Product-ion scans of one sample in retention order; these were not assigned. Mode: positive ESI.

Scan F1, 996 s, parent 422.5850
strong (>30%): 336.273 134.109 337.275
medium (5-30%): 405.329 296.194 350.288 148.128 135.124 351.286 338.229

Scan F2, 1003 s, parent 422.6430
strong (>30%): 336.282 337.243
medium (5-30%): 134.136 350.288 148.142 322.234 405.306 239.142
weak (<5%): 351.237 407.315

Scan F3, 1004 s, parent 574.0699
strong (>30%): 283.268 556.484 281.264 555.317 557.418
medium (5-30%): 538.466 284.265 556.986 539.509 301.209

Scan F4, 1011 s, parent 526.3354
strong (>30%): 509.317 327.148
medium (5-30%): 510.315 507.359 328.129 283.172 315.243 508.355
weak (<5%): 221.026 177.100

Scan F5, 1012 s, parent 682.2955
strong (>30%): 233.164 577.353 291.163 657.182 389.294 556.253 626.865 670.092 406.400 569.149

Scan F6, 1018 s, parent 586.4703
strong (>30%): 530.348 474.290 475.295
medium (5-30%): 531.318
weak (<5%): 476.371 532.346 371.202

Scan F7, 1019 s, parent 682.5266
strong (>30%): 233.105 670.697 299.110 659.803 674.500 428.994 577.803 568.581 629.242 425.153

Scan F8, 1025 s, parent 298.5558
strong (>30%): 280.228 252.863 241.303 268.212 199.022 103.132
medium (5-30%): 214.116 186.116 252.241 257.116

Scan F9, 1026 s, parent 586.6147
strong (>30%): 530.321 474.293 281.220
medium (5-30%): 531.326 475.266 371.174 372.222 568.365 569.413 476.270

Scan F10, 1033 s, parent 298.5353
strong (>30%): 177.053 261.308 153.084 181.022 238.209 278.942 260.991 263.023 225.272 252.772

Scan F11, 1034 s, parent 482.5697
strong (>30%): 465.294 283.149
medium (5-30%): 466.370 284.078 226.221 467.281
weak (<5%): 464.526

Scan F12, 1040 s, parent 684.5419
strong (>30%): 429.024 430.012
medium (5-30%): 355.006 431.000 356.047 358.932
weak (<5%): 325.030 268.921 666.622 284.938

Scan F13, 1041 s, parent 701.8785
strong (>30%): 682.654 683.589
medium (5-30%): 233.143 684.764 684.413 444.945 621.355 356.110 674.533 291.082

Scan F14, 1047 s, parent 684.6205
strong (>30%): 429.018 430.025
medium (5-30%): 355.027 431.029 358.948 324.962
weak (<5%): 356.039 362.099 268.921 666.568

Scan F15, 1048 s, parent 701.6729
strong (>30%): 682.594 683.559
medium (5-30%): 684.645 355.032 475.349 503.280 233.117 291.088 371.152 588.263

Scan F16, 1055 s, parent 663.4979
strong (>30%): 607.312 551.284 552.259
medium (5-30%): 495.262 608.327 496.272 543.333
weak (<5%): 549.362 644.404

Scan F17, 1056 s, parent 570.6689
strong (>30%): 371.159 553.345
medium (5-30%): 554.348 372.221 552.467 554.120 177.121 283.144 271.144 221.078

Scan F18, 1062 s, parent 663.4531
strong (>30%): 607.360 551.309 495.243 552.282
medium (5-30%): 608.325 496.269 549.288
weak (<5%): 543.242 543.432 644.355

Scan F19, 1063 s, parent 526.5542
strong (>30%): 509.327 327.174
medium (5-30%): 508.996 510.282 508.428 328.155 283.282 507.500 511.350 386.797

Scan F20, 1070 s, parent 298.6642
strong (>30%): 279.131 254.831 273.916 275.710 225.016 281.140 241.265 274.760 239.245 146.934

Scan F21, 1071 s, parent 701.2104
strong (>30%): 682.613 683.619
medium (5-30%): 664.563 684.594 682.918 665.556
weak (<5%): 282.243 646.537

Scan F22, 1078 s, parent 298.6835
strong (>30%): 279.932 281.064 180.043 136.991 245.053 252.064 296.835 273.803
medium (5-30%): 255.842 261.959

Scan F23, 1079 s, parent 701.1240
strong (>30%): 682.610 683.598
medium (5-30%): 664.617 684.626 665.668
weak (<5%): 282.250 646.573

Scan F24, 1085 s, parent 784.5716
strong (>30%): 765.021 755.358 764.159 605.222 628.616 599.462 764.471 763.760 760.041 729.294

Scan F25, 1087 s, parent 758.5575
strong (>30%): 738.491 739.550
medium (5-30%): 576.429 740.624 577.364 740.361 429.042 715.394 588.214 712.709

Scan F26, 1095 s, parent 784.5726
strong (>30%): 511.272 736.218 736.622 714.409 685.459 738.727 683.452 738.367 762.243 600.536

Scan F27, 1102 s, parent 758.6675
strong (>30%): 738.581 739.460 740.596
medium (5-30%): 749.842 728.598 712.515 712.174 354.850 711.522 344.124

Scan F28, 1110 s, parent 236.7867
strong (>30%): 118.082 217.108
medium (5-30%): 175.105 195.066 189.075 147.101 207.156 199.152 161.073 217.929

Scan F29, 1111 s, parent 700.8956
strong (>30%): 682.584 683.568
medium (5-30%): 664.591 665.612 685.406 654.486 646.673 601.485
weak (<5%): 683.719 613.492

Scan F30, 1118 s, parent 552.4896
strong (>30%): 361.861
medium (5-30%): 523.204 523.609 362.852 494.890 492.876 492.123 491.051 490.651 494.285

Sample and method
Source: Fungi
MS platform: amaZon X
Preparation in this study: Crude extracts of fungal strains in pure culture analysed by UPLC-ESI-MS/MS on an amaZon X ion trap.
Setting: root endosphere isolate
Material: crude extract of pure fungal culture
Method: UPLC-ESI-MS/MS, amaZon X
Dataset: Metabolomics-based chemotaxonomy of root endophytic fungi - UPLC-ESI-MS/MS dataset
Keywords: Endophytes, Fungi
